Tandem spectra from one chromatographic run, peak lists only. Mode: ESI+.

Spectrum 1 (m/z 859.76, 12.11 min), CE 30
m/e|rel. int.
63.42|46
68.52|41
68.72|45
71.62|45
77.88|38
83.44|43
84.56|39
84.81|46
93.28|39
110.24|46
119.55|40
165.62|41
181.28|46
208.24|39
235.02|45
291.56|48
301.48|100
301.50|92
314.05|44
407.92|46
408.64|48
704.24|45

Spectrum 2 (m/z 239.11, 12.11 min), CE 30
m/e|rel. int.
60.92|32
62.94|40
62.94|33
65.49|40
65.51|49
65.54|46
68.13|37
68.16|44
68.16|41
70.14|37
71.09|47
73.77|32
77.37|47
82.96|42
119.54|41
128.19|36
133.63|35
172.42|39
225.36|100

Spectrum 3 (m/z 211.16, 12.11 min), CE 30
m/e|rel. int.
59.17|70
63.05|69
63.13|66
64.82|66
65.36|73
68.13|77
70.99|92
73.50|93
74.37|64
88.55|80
89.98|100
98.88|74
106.78|74
135.37|93
162.86|71
165.62|72
175.65|75

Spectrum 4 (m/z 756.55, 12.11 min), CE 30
m/e|rel. int.
60.55|25
62.91|24
68.13|27
77.52|25
78.59|29
81.49|24
84.50|25
87.45|28
91.78|27
101.52|24
104.29|22
108.04|27
157.16|25
163.36|30
217.28|24
218.17|26
219.82|29
301.49|100
360.44|29
636.85|31
681.36|29
704.66|29
730.67|33

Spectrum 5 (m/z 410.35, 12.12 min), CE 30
m/e|rel. int.
58.35|31
58.83|29
62.60|29
65.42|29
65.72|30
66.81|28
67.62|29
68.22|32
68.30|34
68.32|32
77.81|30
79.96|25
85.55|28
92.80|29
115.27|29
159.95|30
200.90|27
223.61|100
236.98|31
240.92|28
319.19|30
329.42|28
401.20|39

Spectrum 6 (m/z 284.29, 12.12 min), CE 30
m/e|rel. int.
53.59|13
54.23|13
65.72|18
65.73|14
74.31|12
101.59|13
102.10|19
102.75|14
108.04|17
118.12|14
135.64|14
189.13|13
195.98|13
221.14|100

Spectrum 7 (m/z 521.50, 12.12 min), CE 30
m/e|rel. int.
50.61|48
65.61|44
66.75|62
68.27|58
71.14|51
71.19|54
71.24|54
73.80|52
77.39|53
77.74|45
85.89|55
93.50|60
98.22|53
119.60|46
213.71|58
224.71|100
284.73|55
422.75|53
487.87|57

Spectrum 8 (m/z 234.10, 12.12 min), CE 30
m/e|rel. int.
53.83|52
53.84|46
58.84|50
58.84|48
60.04|48
61.11|52
63.58|53
68.49|45
68.83|41
68.90|61
76.63|46
77.43|54
77.76|49
81.96|67
96.67|46
102.11|53
127.85|52
140.06|51
143.89|54
146.13|53
202.64|46
204.20|58
224.69|64
224.70|100
233.76|61

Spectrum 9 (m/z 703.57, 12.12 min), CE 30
m/e|rel. int.
53.76|38
54.29|37
54.33|45
57.86|37
63.06|48
63.20|39
63.22|43
65.60|40
74.32|44
77.69|42
80.96|46
91.07|48
91.08|50
104.60|45
107.78|50
133.97|45
133.98|52
208.76|44
211.43|43
223.94|100
227.50|45
298.94|43
301.75|41
351.49|47
382.55|44
407.43|57
532.76|47

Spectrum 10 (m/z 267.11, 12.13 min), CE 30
m/e|rel. int.
51.46|96
52.33|74
57.30|80
60.60|75
68.29|79
74.31|74
77.40|83
77.54|85
78.07|92
107.63|83
112.71|93
138.35|83
147.04|78
175.94|82
177.71|79
220.74|100
237.38|95

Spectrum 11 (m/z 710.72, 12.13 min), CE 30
m/e|rel. int.
63.49|72
63.54|58
69.41|55
70.61|55
75.49|60
78.05|55
78.12|56
111.64|59
125.94|64
183.52|76
191.35|61
192.72|62
216.87|60
233.35|69
239.93|62
242.45|59
301.48|100
327.07|70
444.75|67

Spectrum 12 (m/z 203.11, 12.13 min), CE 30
m/e|rel. int.
58.08|67
59.56|73
63.13|69
63.13|77
64.28|75
65.54|80
68.45|64
71.26|80
91.70|73
93.02|88
102.27|77
135.48|83
137.76|68
143.16|73
151.82|100
160.71|85
176.26|77
201.21|83

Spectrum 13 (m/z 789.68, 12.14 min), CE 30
m/e|rel. int.
58.03|23
63.00|24
65.45|22
65.50|26
65.51|20
76.15|20
123.26|24
146.33|20
153.90|21
167.45|19
194.60|21
205.15|27
209.97|22
219.04|22
222.76|100
301.49|35
560.77|23
571.89|24
638.08|22
660.81|23
726.29|23

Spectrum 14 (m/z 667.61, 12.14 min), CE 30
m/e|rel. int.
57.35|30
57.44|29
62.89|35
65.13|34
65.64|33
68.23|31
72.08|28
74.21|29
76.80|33
82.47|32
89.72|33
91.21|31
92.97|31
93.96|32
127.97|29
135.49|30
162.94|29
165.10|32
181.88|32
195.09|30
276.18|30
301.49|100
301.81|30
324.46|32
404.32|33
409.89|31
454.79|30
506.54|33

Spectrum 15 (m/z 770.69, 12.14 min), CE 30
m/e|rel. int.
57.60|28
59.94|30
60.55|30
62.93|33
62.97|26
65.40|33
65.50|34
68.22|40
68.25|32
72.32|26
77.39|26
77.40|29
77.46|33
97.38|32
100.88|30
103.94|28
125.39|28
132.39|29
161.67|29
191.79|30
224.07|100
243.21|30
502.85|27
754.92|32
763.98|36

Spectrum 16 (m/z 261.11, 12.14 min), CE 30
m/e|rel. int.
54.84|31
62.93|30
62.96|33
63.00|30
65.38|28
65.48|25
65.50|26
68.15|33
68.20|29
71.01|33
74.12|32
84.10|28
102.35|29
103.32|28
107.23|30
109.93|29
111.06|29
114.28|29
128.51|35
155.48|29
155.73|27
222.62|100
237.38|30
258.20|31

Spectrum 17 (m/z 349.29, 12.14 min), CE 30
m/e|rel. int.
54.89|42
60.54|40
71.84|42
78.06|37
85.31|49
85.99|38
117.70|43
175.74|41
204.57|40
214.02|36
222.60|91
222.62|100
301.49|48

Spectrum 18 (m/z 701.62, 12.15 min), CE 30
m/e|rel. int.
58.25|31
62.89|33
65.57|30
65.73|30
68.22|49
71.03|34
71.05|36
71.07|46
77.40|31
88.17|36
101.28|35
119.36|38
140.68|38
187.69|35
189.77|38
193.62|33
194.30|35
195.06|34
224.78|47
224.79|100
279.34|32
301.49|42
345.71|38
407.30|35
407.91|33
512.26|31
515.19|31
523.92|34

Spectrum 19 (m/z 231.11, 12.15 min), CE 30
m/e|rel. int.
56.49|14
60.94|14
62.90|17
65.52|13
65.55|17
65.94|15
66.02|18
68.17|16
73.53|16
74.19|18
77.41|19
77.42|16
77.46|20
79.20|17
91.26|17
161.04|15
162.13|18
172.06|16
206.85|16
221.70|100
228.93|17

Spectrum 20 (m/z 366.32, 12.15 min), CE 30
m/e|rel. int.
50.28|23
52.53|29
52.78|26
53.13|29
53.74|27
54.30|27
58.22|26
58.47|29
64.48|27
65.22|27
65.45|30
68.18|31
70.94|38
76.93|39
86.51|30
100.98|30
102.10|29
169.77|28
199.81|34
199.82|31
212.95|31
216.02|30
222.78|100
294.18|35
301.49|55
329.18|29

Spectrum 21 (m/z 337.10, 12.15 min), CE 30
m/e|rel. int.
53.20|29
57.50|29
58.80|29
58.95|25
60.89|27
62.09|26
63.48|25
64.19|26
65.98|33
66.46|27
68.70|26
68.70|32
79.38|28
91.13|29
102.40|36
119.04|28
153.12|36
169.04|26
203.20|27
205.73|28
222.77|100
239.40|31
249.19|28
299.75|35
301.49|40

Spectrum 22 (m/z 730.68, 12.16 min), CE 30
m/e|rel. int.
58.95|14
65.65|17
65.71|14
65.85|13
68.24|15
68.30|14
68.33|25
68.34|20
74.27|13
77.53|14
77.55|12
92.81|16
99.94|14
109.11|14
136.89|15
203.31|17
221.38|100
278.17|15
301.49|23
371.51|15
436.15|16
707.60|15

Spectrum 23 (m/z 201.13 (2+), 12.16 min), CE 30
m/e|rel. int.
55.80|25
58.20|27
58.38|27
62.63|27
68.07|37
68.08|35
77.33|33
84.57|38
97.58|27
98.50|26
107.88|27
119.54|31
126.32|28
138.91|29
193.09|27
251.41|32
279.03|33
301.49|100

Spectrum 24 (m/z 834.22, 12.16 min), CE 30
m/e|rel. int.
68.15|27
75.03|28
77.35|29
86.77|23
87.40|27
90.17|25
91.06|25
102.10|27
112.01|30
121.90|24
146.08|26
148.15|33
223.26|100
238.80|30
275.72|26
327.13|27
479.90|27
633.61|27
734.24|27

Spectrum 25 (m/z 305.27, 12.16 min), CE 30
m/e|rel. int.
51.81|34
57.18|39
63.53|39
63.56|57
66.13|38
68.14|36
68.86|36
71.76|35
87.70|42
89.33|39
105.28|34
121.01|40
123.04|36
131.94|41
136.32|43
151.70|40
178.13|34
183.35|36
193.10|38
193.97|40
223.24|54
223.25|100
224.13|38
225.14|48
246.32|33
246.79|36
301.49|44

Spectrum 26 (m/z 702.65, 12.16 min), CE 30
m/e|rel. int.
62.63|60
62.97|54
65.51|61
68.12|56
71.04|72
72.68|56
82.54|56
82.63|61
86.93|53
88.73|51
92.70|61
97.35|54
109.80|61
133.52|67
137.44|58
172.61|57
188.88|65
224.94|80
224.95|100
339.18|70
503.65|70
512.41|64
518.14|66

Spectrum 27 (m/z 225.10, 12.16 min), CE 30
m/e|rel. int.
53.69|52
55.30|57
60.06|54
62.84|54
65.38|49
65.44|63
67.61|50
68.22|63
80.56|60
108.05|49
167.25|51
173.48|52
192.01|55
201.70|59
225.42|100

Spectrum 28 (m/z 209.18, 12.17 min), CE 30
m/e|rel. int.
50.28|84
53.12|100
73.37|82
73.65|88
80.58|89
88.98|96
103.69|97
133.71|98

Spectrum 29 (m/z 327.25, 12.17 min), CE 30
m/e|rel. int.
51.07|47
59.09|42
61.06|50
62.51|43
66.05|41
66.08|45
67.46|49
68.78|49
85.29|44
88.06|45
117.27|42
118.98|47
173.67|52
178.28|50
179.57|48
183.85|48
222.90|100
222.92|98
265.20|48
285.37|52
301.50|66

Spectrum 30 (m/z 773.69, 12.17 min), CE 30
m/e|rel. int.
55.98|33
60.97|32
62.49|33
62.88|46
62.94|38
65.34|42
66.29|31
67.49|33
68.16|45
71.03|41
74.11|35
88.48|40
106.19|38
114.10|41
117.76|36
131.52|35
166.91|44
218.29|43
224.25|100
654.79|41
735.92|45

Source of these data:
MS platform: Thermo Q Exactive HF-X Orbitrap
Preparation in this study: Plasma fractionated by FPLC (Superose 6); lipids extracted with MTBE/methanol/water with SPLASH internal standard; reversed-phase C30 LC-MS, Q Exactive HF-X, polarity switching, 200-1400 m/z.
Run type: pooled QC
Method: reversed phase C30, polarity switching
Run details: chromatography: Reversed phase; Thermo Accucore C30 (150 x 2.1 mm, 2.6 µm); material: Blood (plasma); sample source: Plasma VLDL Fraction
Data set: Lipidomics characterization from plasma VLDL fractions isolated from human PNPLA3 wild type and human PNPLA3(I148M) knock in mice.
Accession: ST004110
